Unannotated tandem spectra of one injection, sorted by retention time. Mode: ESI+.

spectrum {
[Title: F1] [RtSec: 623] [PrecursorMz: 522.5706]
mz,RelativeIntensity
184.0486,27
504.3442,100
505.3183,27
506.2589,6
}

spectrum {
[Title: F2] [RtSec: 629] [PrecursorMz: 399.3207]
mz,RelativeIntensity
160.0367,3
184.1459,5
186.0991,7
199.1004,23
200.0732,10
211.1472,4
228.1429,84
229.1521,20
250.1384,24
251.0770,4
252.1525,15
276.1155,4
278.1173,100
279.1175,17
283.2802,23
294.2137,4
295.1391,21
296.2501,4
299.0914,10
301.0669,5
307.1276,26
308.0419,9
328.2398,4
330.0218,4
338.6780,4
342.2545,5
344.3886,3
371.1823,7
381.2245,3
382.1194,4
383.2684,4
395.9529,4
}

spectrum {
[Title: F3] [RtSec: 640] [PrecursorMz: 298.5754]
mz,RelativeIntensity
174.1107,4
186.0518,11
199.9291,30
237.2082,8
254.2101,17
254.9589,26
261.1456,8
263.1777,17
268.3343,18
279.1669,75
280.0220,100
281.1157,31
}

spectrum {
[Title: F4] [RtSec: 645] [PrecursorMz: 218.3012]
mz,RelativeIntensity
109.0817,100
200.9688,15
}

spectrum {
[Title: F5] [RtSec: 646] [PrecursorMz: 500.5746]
mz,RelativeIntensity
236.1363,11
482.3770,100
483.3285,34
484.4054,4
}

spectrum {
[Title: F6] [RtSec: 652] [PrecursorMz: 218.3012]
mz,RelativeIntensity
110.0510,41
146.1766,18
172.9963,100
}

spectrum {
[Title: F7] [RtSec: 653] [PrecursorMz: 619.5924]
mz,RelativeIntensity
199.0805,19
227.1415,36
243.1126,20
270.9867,18
303.0713,20
342.0847,15
347.1931,23
375.1768,18
398.8680,16
419.1727,32
435.0799,100
435.2703,18
437.0291,15
437.2614,15
487.7720,22
489.1599,15
491.1990,26
500.2471,17
505.2776,57
506.2495,39
507.1581,14
510.4027,25
519.0221,23
531.4142,14
533.2493,28
547.4028,32
561.1801,23
573.2462,39
575.3472,17
576.3496,14
577.9894,22
585.2642,27
589.3030,17
601.2660,22
601.5143,17
617.3967,57
}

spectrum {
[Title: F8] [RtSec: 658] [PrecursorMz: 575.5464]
mz,RelativeIntensity
221.1465,23
222.9907,26
268.1782,19
279.2936,34
290.9906,23
293.2094,21
294.0843,41
301.1978,52
326.1580,22
340.1158,19
388.3654,38
391.2592,33
393.1676,100
405.1516,30
413.3346,25
433.2392,20
462.1514,24
489.2029,44
500.3659,25
504.2731,39
505.2097,22
508.9594,25
526.4591,23
527.3362,21
541.8354,76
543.5842,39
548.9241,28
552.0508,27
553.8702,36
557.0256,42
557.3094,18
559.0533,20
559.2782,46
564.5247,31
565.2745,21
573.3890,42
}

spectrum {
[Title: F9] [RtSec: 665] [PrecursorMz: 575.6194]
mz,RelativeIntensity
188.0536,4
211.1200,5
291.2111,4
296.0296,6
316.0533,5
336.2101,4
353.3976,9
367.1791,4
413.1157,4
419.2404,5
423.3343,6
428.1182,8
439.2092,6
448.5236,4
448.9956,4
455.3398,100
456.3304,24
462.3255,3
474.3356,4
483.1760,5
484.9604,6
487.2339,7
495.3630,35
496.2722,4
508.7093,7
510.5750,6
530.2119,6
531.3628,20
532.3241,7
539.0370,4
541.2499,12
555.3043,13
555.8169,4
556.4932,3
557.2369,13
573.3691,7
}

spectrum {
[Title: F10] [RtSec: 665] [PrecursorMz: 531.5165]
mz,RelativeIntensity
199.9288,11
242.9941,11
247.9717,11
279.1644,21
347.1540,12
349.1012,21
367.2330,12
395.6884,16
408.2235,12
409.3968,23
411.1831,14
427.2203,24
428.0545,11
435.3031,11
439.1838,42
439.6754,10
450.8999,20
451.2699,100
452.1968,18
457.3472,19
461.3348,21
462.6785,26
483.1654,14
487.3198,10
489.3286,13
497.3653,13
497.8043,21
506.8004,17
509.5532,10
511.4022,25
512.2991,34
513.2476,28
513.4882,20
513.8097,17
514.3107,23
515.2966,13
}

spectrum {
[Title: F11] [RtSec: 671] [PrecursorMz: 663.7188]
mz,RelativeIntensity
349.0844,4
390.3062,4
397.2718,4
515.2094,3
543.3638,100
544.3251,22
545.3446,4
551.3878,5
556.7090,3
575.2416,3
583.2787,8
605.4072,5
637.9294,5
}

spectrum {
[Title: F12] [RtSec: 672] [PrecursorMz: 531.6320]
mz,RelativeIntensity
169.9292,22
210.1057,26
217.1321,11
229.1467,11
273.1351,17
278.8970,12
304.0732,14
305.2282,23
339.3031,10
341.2098,10
347.1892,10
349.0774,16
349.9800,12
351.2683,26
418.3322,11
432.1468,13
433.0961,21
441.3084,13
443.9595,11
451.3826,29
452.9305,17
457.0189,14
459.3585,15
472.2091,11
478.8038,20
483.2412,10
487.3693,39
488.3046,15
493.1780,12
495.3624,13
503.1807,14
505.1763,16
511.3697,100
512.4028,85
514.5440,24
528.6061,16
}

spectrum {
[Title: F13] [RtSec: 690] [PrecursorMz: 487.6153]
mz,RelativeIntensity
143.9409,8
166.0844,5
177.0063,5
186.1159,7
188.1012,12
210.0666,9
231.7742,5
232.0289,17
233.0868,6
253.9984,14
271.1478,6
275.7093,5
277.2094,7
301.0637,12
323.2178,7
345.1257,6
351.1631,6
355.3029,5
356.0844,7
359.1156,6
366.3344,5
367.2390,5
386.2104,16
395.2239,100
395.6607,26
396.2042,11
421.3506,6
442.7419,7
443.2374,6
444.3424,4
464.3609,10
465.8631,8
481.2331,4
}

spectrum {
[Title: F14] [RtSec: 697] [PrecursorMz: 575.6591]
mz,RelativeIntensity
218.8918,9
235.1782,65
243.2717,36
302.1469,38
331.9284,49
375.1468,42
384.4293,23
393.1422,7
421.0470,5
458.9908,79
471.4275,18
512.0529,30
514.3346,9
515.7094,62
527.2092,34
529.1141,10
529.3052,32
534.4908,21
541.2809,55
547.4860,44
553.3969,100
554.2084,16
558.9024,15
569.2091,42
}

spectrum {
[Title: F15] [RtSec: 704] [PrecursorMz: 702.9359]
mz,RelativeIntensity
265.0549,5
271.0503,10
309.1021,6
315.1674,9
353.1089,3
459.1835,5
502.9274,3
503.2480,17
597.3345,6
641.3014,5
685.3925,100
686.3865,23
}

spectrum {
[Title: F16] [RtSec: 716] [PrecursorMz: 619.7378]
mz,RelativeIntensity
192.8655,16
238.9907,11
243.1779,13
245.8977,11
259.1157,10
330.0217,26
332.0393,32
344.7094,15
389.1317,100
390.1817,19
391.3243,76
392.1999,30
419.2739,10
435.3657,12
437.1989,98
487.2461,11
501.2091,12
503.4595,12
519.1599,28
532.4454,17
535.0842,10
545.1471,14
546.3112,14
557.2092,11
559.5934,21
561.2637,15
575.4619,39
576.4281,11
582.5438,13
588.1467,13
589.1295,11
601.3367,19
603.2620,21
604.2729,24
608.6471,21
617.2719,10
}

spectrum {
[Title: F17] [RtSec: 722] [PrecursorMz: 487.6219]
mz,RelativeIntensity
138.9906,13
142.0530,12
211.1782,33
269.2718,15
287.2092,18
305.1522,36
321.6780,25
343.2000,32
360.1729,19
373.2093,24
375.1156,33
377.2723,10
378.3033,15
400.2092,17
405.3029,13
407.2094,39
423.0594,10
426.3029,12
427.1189,49
427.4190,38
428.0618,22
431.0533,17
435.0530,15
443.2091,15
445.2200,36
447.1184,17
450.1467,27
451.1140,52
458.3025,12
467.2741,11
468.2420,100
469.2974,61
470.4278,39
471.0331,14
485.1786,17
485.4505,15
}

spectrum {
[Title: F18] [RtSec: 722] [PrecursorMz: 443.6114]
mz,RelativeIntensity
227.0845,57
243.2092,14
260.7415,100
261.0596,28
287.2093,19
303.1462,24
305.8654,20
322.3345,13
329.9906,14
336.8334,14
351.1467,21
353.2404,32
367.2241,22
378.2096,33
379.1498,15
381.3031,33
383.0855,27
388.0218,37
392.1465,15
399.1623,39
400.3677,15
411.0173,25
417.1472,25
417.4041,27
420.9593,22
421.3595,19
422.2987,28
423.3823,54
423.8687,58
424.3281,28
425.1156,15
425.4916,22
427.2406,27
430.8992,42
440.2093,34
441.2406,22
}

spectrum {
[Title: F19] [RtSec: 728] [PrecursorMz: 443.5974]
mz,RelativeIntensity
144.0532,13
186.1730,100
187.1364,30
189.0534,13
237.2126,18
261.1760,15
273.2094,11
282.3246,13
283.3255,24
300.2170,58
308.0919,20
308.3730,17
310.0936,14
318.0844,24
325.1469,16
328.2407,17
331.2405,20
367.9592,13
376.2158,21
385.1277,25
387.1185,15
396.2438,25
407.3031,14
408.3466,11
413.9281,21
417.3587,18
423.3507,25
424.3624,50
425.0924,20
425.3841,18
425.7121,22
426.2875,15
427.2452,19
434.2924,35
440.8668,20
441.7410,11
}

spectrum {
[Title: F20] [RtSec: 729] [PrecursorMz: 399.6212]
mz,RelativeIntensity
115.0843,35
154.9604,15
188.1469,14
193.2402,15
203.1300,18
219.0846,25
227.0215,16
229.2722,17
250.9277,13
293.1787,14
294.2094,25
299.9627,58
302.9279,15
308.1099,47
310.1758,100
311.2661,56
325.6779,19
330.2156,13
338.3223,18
343.3342,14
353.2027,43
355.1150,18
355.4214,17
356.1845,27
358.2094,22
362.3341,19
362.9937,35
363.3413,23
373.8034,15
379.1417,24
379.3549,13
380.3011,18
381.3149,80
382.2310,43
395.9717,28
396.9004,70
}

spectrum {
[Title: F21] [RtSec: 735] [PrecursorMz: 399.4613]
mz,RelativeIntensity
158.9594,16
161.0564,100
161.9652,17
171.1084,28
187.0954,13
217.0495,11
239.0628,23
255.0218,15
256.1650,17
268.9319,21
287.1467,18
295.8344,13
299.7919,17
300.0589,35
308.0289,18
311.2921,22
313.2744,13
314.0569,15
325.2409,19
335.2225,20
337.0537,11
339.1859,20
341.1780,12
341.9593,12
348.7093,11
350.3030,19
354.2647,40
356.2409,16
369.9286,13
379.3222,31
380.4459,58
381.1477,52
381.4409,26
382.3963,11
388.2092,11
388.8032,13
}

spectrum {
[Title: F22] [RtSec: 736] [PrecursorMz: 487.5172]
mz,RelativeIntensity
202.9319,17
305.0618,26
313.1447,53
351.1024,19
365.9284,18
374.3035,20
381.1468,19
387.2971,16
394.9595,19
399.3445,38
411.1176,15
415.1297,17
427.1990,26
431.0560,24
440.3508,16
441.2809,17
442.1973,23
443.2115,17
444.2449,15
445.1648,100
446.1668,28
453.2787,19
457.9294,17
463.3329,16
463.6824,17
464.3318,36
465.9061,26
466.2747,24
467.0080,17
469.1676,73
469.7939,16
470.3430,24
471.2981,47
478.1969,43
478.7602,26
485.3943,23
}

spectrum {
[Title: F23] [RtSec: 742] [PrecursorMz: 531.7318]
mz,RelativeIntensity
236.1426,16
243.0717,13
251.0480,13
253.9661,13
266.2742,16
307.1148,30
365.0650,14
385.0217,16
397.1918,31
402.3320,15
411.1233,22
417.2119,86
417.7031,38
432.2415,58
437.7097,13
453.1143,13
465.7779,13
467.0056,16
472.0610,17
474.7295,17
475.3284,13
476.8979,13
486.2201,16
489.2562,16
490.3016,16
494.9046,23
495.3038,93
496.3307,23
497.1227,13
500.7131,13
513.3724,27
514.2589,17
515.3557,25
522.2955,100
522.7615,72
523.3621,19
}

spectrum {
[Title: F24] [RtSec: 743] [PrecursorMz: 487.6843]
mz,RelativeIntensity
210.0218,5
221.1454,7
232.0362,11
244.0777,5
337.2668,9
343.1636,15
350.6783,5
351.2966,5
356.4025,4
359.2159,6
361.2576,4
373.1947,41
373.6849,28
374.1118,5
384.1285,6
387.1795,4
390.4291,4
430.2753,19
431.2888,4
436.7429,4
439.1118,4
440.2592,10
443.3868,5
445.6798,5
457.7163,4
463.7092,5
464.2972,6
468.5205,4
468.8701,6
469.0789,20
470.0790,6
470.2739,6
471.3239,16
478.2657,100
478.7253,35
479.2051,8
}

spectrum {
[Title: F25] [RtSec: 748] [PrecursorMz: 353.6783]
mz,RelativeIntensity
133.9828,17
135.1330,34
151.0888,35
156.1452,9
193.1166,15
200.9601,22
209.9590,27
211.8651,16
214.0533,21
221.0219,11
224.2720,20
234.1389,63
237.1464,13
241.0843,11
241.9280,20
245.1469,23
251.1468,23
256.2096,15
266.9595,15
269.0847,43
278.1466,12
279.3030,10
284.9595,16
289.2094,19
294.2091,16
306.8967,11
314.2719,15
315.8972,19
319.0529,38
323.2573,10
330.0543,15
331.2749,13
334.1484,100
335.0518,44
336.2407,23
351.0219,38
}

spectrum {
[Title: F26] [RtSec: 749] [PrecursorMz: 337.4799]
mz,RelativeIntensity
167.0137,10
169.0091,14
170.9680,39
174.9568,17
180.9811,9
184.9704,49
188.9799,36
191.0476,9
193.0179,8
196.9646,14
198.9950,19
209.0449,15
210.9537,18
213.0314,23
222.9885,17
225.0212,70
226.0110,15
227.0253,22
228.9746,18
233.0425,11
237.0605,10
238.9923,100
240.0600,13
241.0709,8
242.9750,8
250.9747,8
253.0372,31
261.0374,8
265.0700,9
267.0750,16
279.0748,12
281.0744,11
292.9890,14
308.0229,8
319.1424,9
321.2614,9
}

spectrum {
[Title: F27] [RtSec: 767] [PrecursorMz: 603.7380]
mz,RelativeIntensity
318.1464,17
320.2403,49
327.1155,68
333.2093,56
345.8063,35
364.1154,61
365.2405,46
393.2747,59
402.3355,20
411.2090,25
425.3342,30
430.2101,71
432.4266,17
450.1469,29
451.1791,31
453.3343,55
462.2415,39
463.1167,54
464.0216,24
469.2718,44
485.1790,44
503.1157,30
516.3013,17
535.2722,76
543.3972,20
554.3393,47
558.3971,56
559.3860,46
560.4279,96
565.5227,26
566.1783,27
566.5239,47
574.3977,39
581.1155,100
581.6157,34
585.9904,40
}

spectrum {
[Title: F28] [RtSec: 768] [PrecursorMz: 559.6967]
mz,RelativeIntensity
251.2095,19
261.2064,27
279.2094,22
287.1465,33
349.1399,98
350.2059,34
363.2093,54
375.3654,39
376.1468,48
381.2719,19
417.1468,26
427.3610,21
443.3044,26
454.3343,25
462.3016,16
467.3051,29
471.5161,18
480.5360,29
496.5855,23
499.3654,21
506.1178,51
514.2717,19
515.2977,100
516.2091,45
523.2407,22
528.1776,22
528.3690,46
537.3036,54
542.2136,48
542.6788,31
549.8049,21
550.6785,18
551.1472,49
555.2935,50
555.8002,88
556.3345,47
}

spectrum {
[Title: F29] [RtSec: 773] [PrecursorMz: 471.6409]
mz,RelativeIntensity
142.8656,57
160.9282,52
214.0532,45
249.1469,72
250.1785,60
267.0837,25
279.0218,17
301.1734,4
329.2406,86
330.8969,22
338.9907,100
351.2391,14
353.2421,18
367.0905,41
376.8992,44
387.7095,34
388.3969,32
391.3654,39
392.1224,38
392.2744,22
413.9905,51
425.3741,21
427.1774,13
427.4461,4
430.3652,23
434.2406,64
439.3978,54
440.2090,24
448.0223,63
450.9594,76
453.2404,35
}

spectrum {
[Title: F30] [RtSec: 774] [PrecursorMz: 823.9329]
mz,RelativeIntensity
613.2076,40
691.4285,27
736.5009,100
779.5026,20
780.3969,20
804.0847,27
}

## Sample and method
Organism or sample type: Fungi
MS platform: amaZon X
Study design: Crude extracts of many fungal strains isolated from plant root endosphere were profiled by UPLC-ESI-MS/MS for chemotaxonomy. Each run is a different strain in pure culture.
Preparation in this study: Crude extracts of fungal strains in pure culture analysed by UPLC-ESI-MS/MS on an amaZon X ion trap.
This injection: setting: root endosphere isolate; method: UPLC-ESI-MS/MS, amaZon X; material: crude extract of pure fungal culture
Dataset: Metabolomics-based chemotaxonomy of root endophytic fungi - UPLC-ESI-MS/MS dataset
